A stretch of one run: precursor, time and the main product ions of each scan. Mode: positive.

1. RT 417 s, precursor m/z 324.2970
82.0670	51
96.0814	26
252.2746	143
264.2744	999
265.2779	148
282.2837	26

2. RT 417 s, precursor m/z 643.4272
89.0626	28
123.0423	22
133.0874	42
139.0763	20
211.1015	22
223.0957	27
267.1273	22
295.1624	28
319.2402	23
327.1486	23
353.1633	22
561.4126	101
562.4058	29
640.4165	26
641.3984	41
643.4261	999

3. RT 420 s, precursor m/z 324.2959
82.0662	55
95.0857	22
252.2723	116
264.2737	999
265.2765	193
282.2846	38

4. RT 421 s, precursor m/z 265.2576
82.0666	999
83.0876	263
91.0553	268
93.0732	309
95.0771	376
96.0843	571
108.0840	268
109.1025	206

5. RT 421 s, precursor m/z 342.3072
82.0668	33
252.2735	114
253.2763	20
264.2736	999
265.2767	193
282.2836	27

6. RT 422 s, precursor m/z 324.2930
82.0648	48
96.0816	21
252.2707	107
253.2753	25
264.2715	999
265.2747	185
266.2769	24
282.2811	31

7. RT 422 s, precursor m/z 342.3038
82.0656	35
252.2707	105
264.2712	999
265.2741	191
266.2771	22
282.2826	25

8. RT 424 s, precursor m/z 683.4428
101.0956	66
123.0412	49
137.0554	41
145.1239	41
157.1028	40
159.1408	46
181.0810	46
193.0842	50
197.0787	46
209.0811	61
264.2707	67
269.1380	57
339.1396	52
341.1593	68
381.1961	44
679.9508	39
683.4333	999

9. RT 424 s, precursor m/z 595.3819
197.0827	14
209.0762	17
223.0995	25
237.1081	17
257.1361	14
293.0993	18
295.1538	14
315.1747	14
346.2405	17
364.2833	26
365.1683	15
509.2766	16
592.7036	35
593.0370	48
593.3727	25
593.7175	25
595.3817	999

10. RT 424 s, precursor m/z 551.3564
89.0591	21
123.0417	23
188.0639	18
193.0854	31
277.1712	14
349.1703	15
465.2443	22
548.3484	29
548.6867	16
548.8486	17
549.0106	26
549.3488	34
551.3564	999

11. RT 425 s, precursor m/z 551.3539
103.0748	18
123.0413	14
137.0583	13
199.0945	17
211.0927	16
215.0883	15
263.0866	13
293.1411	18
423.2034	13
548.6808	14
549.3478	17
551.3550	999

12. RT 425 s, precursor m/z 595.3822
195.0985	30
223.0903	20
237.1092	26
319.2043	19
592.3741	25
592.6933	19
592.8698	20
593.0289	39
595.3828	999

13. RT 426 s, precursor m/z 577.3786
133.0876	37
163.0788	44
195.0925	36
571.5273	30
575.3655	34
575.4125	37
577.3757	999

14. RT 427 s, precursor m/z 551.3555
89.0605	40
123.0405	50
165.0502	74
181.0864	44
293.1812	37
309.1221	46
323.1520	43
465.2448	57
548.6802	95
549.0096	58
549.3344	66
551.3553	999

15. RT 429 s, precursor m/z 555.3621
89.0583	75
137.0550	40
147.1012	39
191.1285	39
193.0840	51
195.0977	55
239.1264	41
249.1137	43
251.1245	54
313.1197	40
385.1770	88
386.1798	42
397.1856	38
457.1699	45
513.2698	78
552.3586	244
553.2944	62
553.3698	97
555.3615	999

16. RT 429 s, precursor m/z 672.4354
89.0590	79
101.0572	29
123.0413	35
133.0831	58
137.0562	28
183.0987	23
209.0787	24
311.1540	50
371.1661	39
385.1850	46
417.2512	26
672.4376	999

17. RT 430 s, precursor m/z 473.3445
109.1020	27
123.0430	30
209.0852	27
343.1647	25
373.2250	27
471.3573	27
473.3462	999

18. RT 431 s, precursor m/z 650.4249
89.0608	37
133.0863	47
179.1020	25
197.0791	32
233.1544	25
289.1749	32
385.1841	25
650.4235	999

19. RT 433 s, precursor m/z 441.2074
123.0414	834
123.0804	999
193.0846	768
205.0343	461
209.0803	751
235.1273	449
237.1089	591
337.1721	455
355.2166	561
373.2287	615
385.1862	573
439.2245	585

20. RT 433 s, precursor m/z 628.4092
101.0937	40
103.0750	77
165.0895	51
197.0791	52
283.1535	54
628.4104	999

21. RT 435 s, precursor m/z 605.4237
133.0852	28
137.0558	24
147.0982	26
203.1673	22
255.1236	22
321.2433	26
407.2366	28
605.4222	999

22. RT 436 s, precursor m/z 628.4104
133.0854	66
137.0583	43
195.0982	36
323.1508	35
327.1404	58
343.2221	47
561.4111	33
625.0300	47
628.4086	999

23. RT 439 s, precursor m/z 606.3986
89.0583	47
90.0634	51
131.0702	42
209.0795	47
295.1156	44
345.2310	62
557.8645	46
606.3939	999

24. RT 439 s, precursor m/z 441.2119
80.9481	86
102.0884	115
181.0811	101
197.0768	167
209.0841	114
223.0971	98
237.1095	132
251.1302	87
283.2633	547
284.2677	165
300.2950	118
340.3209	999
341.3266	252
385.1838	193

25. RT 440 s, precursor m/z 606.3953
89.0587	59
102.0678	61
123.0787	61
123.1160	53
137.0611	82
181.0777	61
210.0815	75
265.1408	67
307.1155	65
321.2452	86
606.3939	999

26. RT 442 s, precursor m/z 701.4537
101.0609	42
123.0426	69
343.2267	43
345.2368	46
701.4563	999

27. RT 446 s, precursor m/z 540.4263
102.0884	114
103.0751	41
105.0668	41
123.0411	65
123.1176	166
124.1188	56
153.0931	45
174.1241	51
223.0930	66
237.1109	64
267.1209	43
283.2647	531
284.2720	105
321.1320	45
340.3214	999
341.3262	340
342.3268	52
351.1413	43
351.1776	41
537.2895	94
538.6675	63
540.4222	291

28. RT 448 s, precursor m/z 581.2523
123.0420	35
138.0637	29
237.1140	35
265.1071	31
393.2184	24
578.3095	65
579.2885	40
579.3831	259
581.2512	999

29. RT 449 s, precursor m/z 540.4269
81.0691	67
102.0890	57
123.0403	37
123.1164	191
139.0046	49
179.0678	44
181.0824	38
209.1142	51
237.1099	67
283.2646	394
284.2687	126
293.1788	45
295.1553	85
296.1231	49
340.3217	999
341.3250	200
342.3265	43
366.3384	57
431.1858	43
513.2747	46
540.4300	194

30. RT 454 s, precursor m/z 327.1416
109.1017	268
123.0412	310
123.0779	411
137.1344	282
186.2226	999
191.1084	278
239.1064	282
261.1502	286

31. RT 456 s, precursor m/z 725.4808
137.0560	42
193.0870	39
195.0951	44
723.5042	39
725.4789	999

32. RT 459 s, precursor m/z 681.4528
123.0422	45
131.1056	56
151.0733	39
209.0768	48
265.1023	90
291.1573	44
374.3041	95
679.4454	65
681.4528	999

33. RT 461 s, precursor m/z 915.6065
181.0843	50
439.2394	51
915.5983	999

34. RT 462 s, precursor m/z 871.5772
237.1086	75
374.3177	47
499.2765	53
869.4711	103
871.5721	999

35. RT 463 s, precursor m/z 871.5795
871.3799	29
871.5762	999

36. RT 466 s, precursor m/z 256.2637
83.0848	45
88.0739	79
102.0905	112
130.1234	51
137.0993	57
157.0179	53
256.2647	999

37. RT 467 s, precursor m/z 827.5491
181.0829	60
211.0938	78
237.1064	70
427.2338	50
824.5564	92
827.5495	999

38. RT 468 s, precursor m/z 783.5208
133.0840	44
198.8596	42
311.1452	68
367.2188	49
413.1766	47
427.2432	48
781.4193	46
781.5106	83
783.5192	999

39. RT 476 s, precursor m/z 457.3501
121.0580	42
123.0434	139
181.0838	117
193.0827	64
209.0766	55
255.1235	44
269.0781	39
277.1494	41
343.2255	75
457.3512	999

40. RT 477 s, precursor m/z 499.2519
123.0417	333
139.0738	322
151.0735	322
165.0536	333
177.0863	355
179.0671	614
181.0847	977
183.0646	355
195.0977	823
209.0805	326
235.1300	385
237.1112	999
238.1149	378
251.1286	528
253.1046	310
253.1399	322
267.1286	427
295.1541	486
309.1690	460
497.2662	430
497.2951	415
499.2488	494

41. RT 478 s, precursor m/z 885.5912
583.8846	41
885.5900	999

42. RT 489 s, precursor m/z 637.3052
147.1182	192
177.0883	49
195.0975	74
197.0753	81
209.0788	62
237.1056	64
251.1283	47
279.1542	65
295.1133	72
337.0249	315
337.1653	56
351.1704	60
393.0877	439
469.1203	83
525.1835	394
526.1931	223
527.1865	75
581.2423	999
582.2482	470
583.2659	55
635.7576	49
637.3090	336

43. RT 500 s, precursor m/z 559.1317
123.0404	80
123.0811	57
137.0545	53
169.0863	44
181.0834	50
195.1000	51
197.0807	39
221.1192	43
235.1305	39
237.1079	37
239.1281	46
279.1198	39
283.1155	45
295.1476	102
309.1760	33
311.1472	69
556.3554	62
557.2965	53
559.1305	999

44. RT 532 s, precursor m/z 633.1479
123.0385	68
123.0816	44
137.0553	76
153.0530	46
179.1030	52
193.0821	44
197.0754	121
237.1155	73
267.1203	72
293.1323	53
309.1661	74
311.1476	45
329.1617	76
356.0625	60
357.0706	55
419.0056	43
633.1495	999

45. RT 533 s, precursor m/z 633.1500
123.0397	47
137.0535	30
165.0978	26
179.1068	48
181.0838	29
197.0749	43
225.0615	31
239.1237	28
255.1224	27
265.1026	29
295.1549	49
301.0643	29
311.1416	34
325.1639	37
329.1624	45
334.1996	30
351.1791	51
357.0670	64
447.3324	31
631.3353	30
631.4559	52
633.1497	999

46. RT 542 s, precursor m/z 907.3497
189.0089	30
195.1007	36
199.0973	30
385.1872	30
443.2351	33
471.1876	30
905.6665	31
907.3503	999

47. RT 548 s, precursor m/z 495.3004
123.0410	56
137.0546	36
163.0748	33
177.0878	57
179.0677	38
181.0844	61
191.0677	31
193.0836	48
195.0990	95
209.0821	40
223.0882	30
237.1110	107
251.1240	45
253.1029	40
265.1058	36
281.1355	29
295.1485	37
351.1782	31
437.2089	32
493.2335	59
493.3153	34
495.3008	999

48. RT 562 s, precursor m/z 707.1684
123.0425	36
137.0578	47
179.0708	20
181.0869	19
195.0991	26
197.0811	23
205.0427	21
209.0774	56
237.1111	22
251.0881	19
255.1180	38
265.1021	22
265.1732	19
293.1376	26
295.1543	27
299.0581	27
342.1631	25
357.0661	38
361.0237	19
367.1742	29
704.5547	25
707.1694	999

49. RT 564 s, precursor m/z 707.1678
123.0415	27
177.0885	20
195.1010	17
197.0794	27
223.0620	23
223.0988	16
225.0563	17
253.1382	22
255.1224	18
301.0616	33
311.1510	25
323.1452	19
327.1432	16
329.1569	18
351.1785	22
355.0754	24
357.0646	31
361.0251	18
385.1841	17
431.0805	16
705.3872	25
707.1677	999

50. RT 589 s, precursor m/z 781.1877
123.0411	51
137.0582	24
211.0938	44
225.0446	23
237.1109	28
255.1257	35
267.1208	29
295.1536	32
299.0591	25
300.0639	26
311.1494	24
325.1639	24
339.1435	22
355.0779	36
356.0785	24
357.0679	61
359.0281	22
372.0995	25
373.0994	22
397.1886	24
431.0865	22
781.1868	999

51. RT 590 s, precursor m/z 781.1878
123.0413	34
137.0555	35
181.0827	18
197.0794	33
209.0786	26
221.1206	20
271.1183	20
287.0004	18
295.1528	28
299.0664	22
301.0581	18
311.1500	30
337.1580	20
345.1428	19
355.0698	29
359.0270	26
373.0894	21
379.1695	20
381.1845	22
425.2218	29
779.4187	18
781.1870	999

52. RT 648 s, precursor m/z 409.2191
123.0421	343
163.0716	163
177.0879	181
179.0689	670
181.0839	226
193.0855	148
195.0984	411
209.0798	136
221.1163	160
223.0940	384
237.1101	999
249.1112	153
277.1392	157
293.1375	140
295.1498	273
335.1811	165
349.1645	163
349.1978	174
351.1748	247
407.2086	281
407.2377	215
409.2227	501

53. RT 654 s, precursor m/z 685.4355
123.0412	77
137.0572	65
181.0837	66
193.0822	47
195.1001	33
235.0926	24
237.1096	52
251.1271	29
255.1199	27
269.1396	27
283.1193	25
295.1551	37
309.1666	28
311.1462	47
329.1551	27
343.1722	31
367.1738	31
369.1908	26
381.1903	26
683.3534	27
683.4451	29
685.4369	999

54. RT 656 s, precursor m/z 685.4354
123.0422	39
137.0555	19
158.9666	14
181.0830	26
183.0632	15
195.0994	19
197.0788	15
209.0777	15
216.9222	16
223.0943	13
237.1102	22
251.1227	13
255.1221	14
295.1506	22
311.1443	14
329.1718	16
351.1820	14
369.1863	23
381.1880	14
683.3586	17
683.4215	17
685.4360	999

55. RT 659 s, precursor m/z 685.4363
123.0420	24
158.9646	8
177.0901	8
181.0841	8
193.0839	6
195.0977	11
197.0780	13
209.0790	13
216.9218	10
223.0943	6
237.1115	16
239.0904	7
265.1057	6
295.1517	10
311.1512	6
323.1496	7
325.1590	7
329.1552	9
341.1582	6
381.1838	7
385.1883	6
685.4355	999

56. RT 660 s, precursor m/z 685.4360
123.0408	12
137.0585	9
181.0820	10
183.0644	7
193.0840	14
195.0982	9
197.0799	10
209.0789	6
226.9528	8
237.1114	15
251.1275	6
253.1055	8
255.1221	8
295.1539	10
311.1485	11
323.1465	13
325.1590	7
329.1571	8
369.1857	8
385.1765	7
683.3416	7
685.4360	999

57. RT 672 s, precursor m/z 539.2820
123.0410	197
179.0674	79
181.0839	127
193.0853	42
195.0980	102
211.0949	44
223.0923	44
235.1305	70
237.1089	147
277.1408	39
281.2967	143
282.2798	999
283.2825	244
293.1384	82
295.1524	105
299.3063	141
300.3108	47
309.1706	39
335.1853	53
351.1776	71
537.2614	103
539.2816	56

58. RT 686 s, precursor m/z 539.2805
123.0410	254
137.0573	82
181.0832	192
193.0835	119
195.1007	122
197.0793	82
209.0821	127
221.1142	91
237.1097	240
251.1262	92
281.2955	162
282.2797	999
283.2820	243
293.1360	143
295.1144	90
295.1512	184
299.3066	159
307.1521	81
351.1764	82
537.2659	119
537.3030	155
539.2877	95

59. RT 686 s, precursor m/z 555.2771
90.9764	199
123.0410	804
137.0573	233
179.0661	189
181.0831	563
193.0830	301
195.0990	254
197.0785	346
209.0784	332
216.9241	187
221.1153	220
223.0955	223
235.1301	304
237.1111	999
267.1199	276
293.1372	286
295.1497	323
309.1351	208
311.1483	203
351.1763	209
552.6324	418
553.2938	323

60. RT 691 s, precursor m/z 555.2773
123.0415	894
158.9628	370
179.0665	463
179.1048	303
181.0829	802
193.0847	574
195.1006	634
197.0770	321
209.0784	390
211.0927	309
226.9512	291
237.1100	999
251.1232	368
267.1201	371
295.1168	292
295.1546	556
311.1472	333
351.1808	302
367.1730	300
552.6282	428
553.2668	424
553.3007	355

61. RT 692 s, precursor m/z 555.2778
123.0411	999
137.0575	542
177.0886	308
181.0834	424
193.0832	354
195.1000	555
197.0788	329
209.0771	358
223.0937	399
226.9535	317
235.1307	462
237.1074	550
251.1238	412
293.1351	303
295.1515	503
307.1535	360
309.1658	310
311.1448	569
351.1764	275
367.1767	265
552.6331	361
553.2933	583

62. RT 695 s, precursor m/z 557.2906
123.0419	999
137.0569	653
158.9637	475
179.1030	258
181.0836	917
193.0857	359
195.0984	640
197.0782	351
209.0802	267
216.9241	310
221.1163	282
226.9525	496
235.1325	296
237.1096	726
239.1246	247
253.1396	318
267.1203	250
269.1326	251
295.1512	522
311.1483	295
555.2987	329
557.2962	359

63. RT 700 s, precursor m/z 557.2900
123.0410	999
137.0569	304
158.9647	346
179.0670	403
181.0815	394
193.0833	330
195.0993	411
197.0783	271
209.0761	261
223.0919	270
226.9541	205
235.1312	225
237.1100	653
251.1255	282
255.1220	274
293.1735	200
295.1515	564
307.1551	192
351.1795	227
365.1913	265
555.2723	432
555.3192	198

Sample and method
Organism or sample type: Ceratotherium simum simum
Mass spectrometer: maXis
Preparation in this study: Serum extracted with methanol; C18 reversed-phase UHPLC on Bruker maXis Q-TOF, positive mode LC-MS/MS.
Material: serum
Treatment: digested
Extract: methanol
Dataset: SD Zoo - Rhino serum - 2020
